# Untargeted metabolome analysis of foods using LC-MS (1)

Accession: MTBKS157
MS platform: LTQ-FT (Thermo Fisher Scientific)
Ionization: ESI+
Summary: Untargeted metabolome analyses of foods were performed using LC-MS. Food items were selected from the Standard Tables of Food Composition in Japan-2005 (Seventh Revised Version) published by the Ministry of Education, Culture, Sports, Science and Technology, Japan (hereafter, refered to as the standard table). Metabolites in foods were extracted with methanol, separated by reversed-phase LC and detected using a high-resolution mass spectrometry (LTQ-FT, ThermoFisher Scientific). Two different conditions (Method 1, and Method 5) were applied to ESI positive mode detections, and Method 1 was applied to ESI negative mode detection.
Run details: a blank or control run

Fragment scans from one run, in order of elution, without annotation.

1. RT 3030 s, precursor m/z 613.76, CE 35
**> 50 %** 604.84,557.12
**20–50 %** 500.06,597.13,509.67,591.43,595.40,596.45
**5–20 %** 389.49,322.63,371.70,472.92

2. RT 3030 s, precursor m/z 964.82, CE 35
**> 50 %** 895.03,844.58
**20–50 %** 950.88
**5–20 %** 939.44

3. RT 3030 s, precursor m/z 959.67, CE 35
**> 50 %** 794.57,586.62,784.76

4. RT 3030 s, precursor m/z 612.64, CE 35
**> 50 %** 584.73,595.22,354.84,373.20
**20–50 %** 416.65,372.27,379.37,537.62,506.24,569.25

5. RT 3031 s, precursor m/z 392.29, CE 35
**> 50 %** 149.00,167.93
**20–50 %** 279.11,280.10,329.27,262.20,289.45,375.01,181.43,340.82
**5–20 %** 167.08,150.04,361.32,371.11,306.46,205.19,336.96

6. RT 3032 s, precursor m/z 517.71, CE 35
**> 50 %** 499.09,500.13,468.17

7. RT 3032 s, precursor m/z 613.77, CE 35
**> 50 %** 577.14

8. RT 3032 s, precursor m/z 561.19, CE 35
**> 50 %** 543.04
**20–50 %** 199.92,503.12,348.74
**5–20 %** 496.64,226.39

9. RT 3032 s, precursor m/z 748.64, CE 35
**> 50 %** 731.16,539.47,250.32,580.18
**20–50 %** 703.35,646.60,720.51

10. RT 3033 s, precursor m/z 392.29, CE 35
**> 50 %** 148.90,356.94,261.48
**20–50 %** 280.05,375.09,149.98,344.32
**5–20 %** 186.88,200.86,166.85,343.32,278.85,365.64,168.82,347.26,269.38,339.26,325.54,311.10,114.04,361.35
**≤ 5 %** 123.11,374.07

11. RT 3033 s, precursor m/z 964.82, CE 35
**> 50 %** 954.85,874.87,928.52
**20–50 %** 963.04

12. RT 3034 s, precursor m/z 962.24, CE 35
**> 50 %** 962.60

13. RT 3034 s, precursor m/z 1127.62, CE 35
**> 50 %** 850.99,1109.21,746.77

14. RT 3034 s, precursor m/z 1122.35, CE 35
**> 50 %** 1122.11,1113.55,351.83,989.92
**20–50 %** 878.37
**5–20 %** 778.31,823.86

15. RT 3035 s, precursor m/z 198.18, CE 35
**> 50 %** 97.02,121.04
**20–50 %** 124.94,106.87,181.07,180.23,100.06,156.64,88.03,114.09,82.94
**5–20 %** 111.13,81.12,169.97,84.05,85.86,128.02,68.92,142.16,95.01,94.18,71.81,134.81
**≤ 5 %** 138.02

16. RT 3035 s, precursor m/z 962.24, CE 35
**> 50 %** 689.82,839.96

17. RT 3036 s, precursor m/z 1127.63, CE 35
**> 50 %** 980.59,1109.35

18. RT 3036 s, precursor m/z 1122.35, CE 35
**> 50 %** 990.23
**20–50 %** 1122.18,890.19,990.96
**5–20 %** 705.23,789.89,678.03
**≤ 5 %** 842.56

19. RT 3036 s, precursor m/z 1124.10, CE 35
**> 50 %** 1124.40
**20–50 %** 792.29

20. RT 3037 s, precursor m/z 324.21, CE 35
**> 50 %** 268.20
**≤ 5 %** 212.04

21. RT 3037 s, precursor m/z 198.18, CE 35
**> 50 %** 110.98,125.09,97.11,135.11,180.00,82.93
**20–50 %** 107.14,121.04,177.07,170.05,68.05,162.83,72.93,93.06,153.22
**5–20 %** 80.94,198.21,128.22,156.18,86.05,94.81,91.19,183.24,141.93,73.82,100.14
**≤ 5 %** 69.29

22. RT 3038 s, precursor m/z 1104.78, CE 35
**> 50 %** 1018.22
**20–50 %** 378.07,386.23
**5–20 %** 575.73

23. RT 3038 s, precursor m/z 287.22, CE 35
**> 50 %** 269.09
**20–50 %** 227.09
**5–20 %** 191.94,177.11,186.94,245.91,172.22,211.22,199.25
**≤ 5 %** 243.82,259.43,106.84,188.95

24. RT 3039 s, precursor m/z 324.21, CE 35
**> 50 %** 268.22
**≤ 5 %** 212.03

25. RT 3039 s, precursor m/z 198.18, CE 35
**> 50 %** 83.03,120.95,125.15
**20–50 %** 97.20,107.14,177.20,114.00,81.15,68.92,124.07,180.20,128.06,109.25,92.82,139.08
**5–20 %** 156.39,186.60,140.27,122.91,94.96,78.97,163.09,110.07,161.92,66.78,181.57,83.92,99.82,142.26
**≤ 5 %** 71.13,157.08

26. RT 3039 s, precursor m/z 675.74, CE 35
**> 50 %** 657.69,639.86,445.35
**20–50 %** 647.74

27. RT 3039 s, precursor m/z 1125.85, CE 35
**> 50 %** 373.17

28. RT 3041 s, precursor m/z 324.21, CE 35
**> 50 %** 268.11
**≤ 5 %** 212.20

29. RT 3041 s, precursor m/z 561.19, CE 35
**> 50 %** 543.14
**20–50 %** 187.17,269.18
**5–20 %** 548.56,467.76

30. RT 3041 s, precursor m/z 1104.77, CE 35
**> 50 %** 1021.96,738.45
**5–20 %** 1008.63

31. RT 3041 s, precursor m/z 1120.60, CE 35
**> 50 %** 990.16
**5–20 %** 1109.24

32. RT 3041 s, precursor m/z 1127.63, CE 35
**> 50 %** 584.95,991.69
**20–50 %** 484.72
**5–20 %** 1007.41

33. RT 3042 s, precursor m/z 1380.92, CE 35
**> 50 %** 406.02
**20–50 %** 416.22,703.25

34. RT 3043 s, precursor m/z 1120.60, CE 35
**> 50 %** 1062.20,472.48,380.20
**20–50 %** 970.14,512.82

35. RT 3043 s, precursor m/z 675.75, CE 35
**> 50 %** 657.60,629.88
**20–50 %** 385.66,454.88
**5–20 %** 666.04

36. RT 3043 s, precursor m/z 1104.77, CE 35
**> 50 %** 322.83,714.49,1098.82

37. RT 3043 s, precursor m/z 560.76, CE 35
**> 50 %** 528.01
**20–50 %** 219.07,515.11
**5–20 %** 499.67,433.87,368.35,225.91,480.92,543.68

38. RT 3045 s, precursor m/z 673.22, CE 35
**> 50 %** 586.70
**20–50 %** 487.30

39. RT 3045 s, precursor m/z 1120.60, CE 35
**> 50 %** 980.54,488.58
**20–50 %** 495.00,476.03

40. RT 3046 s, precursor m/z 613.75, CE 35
**> 50 %** 453.04,511.06
**20–50 %** 578.21
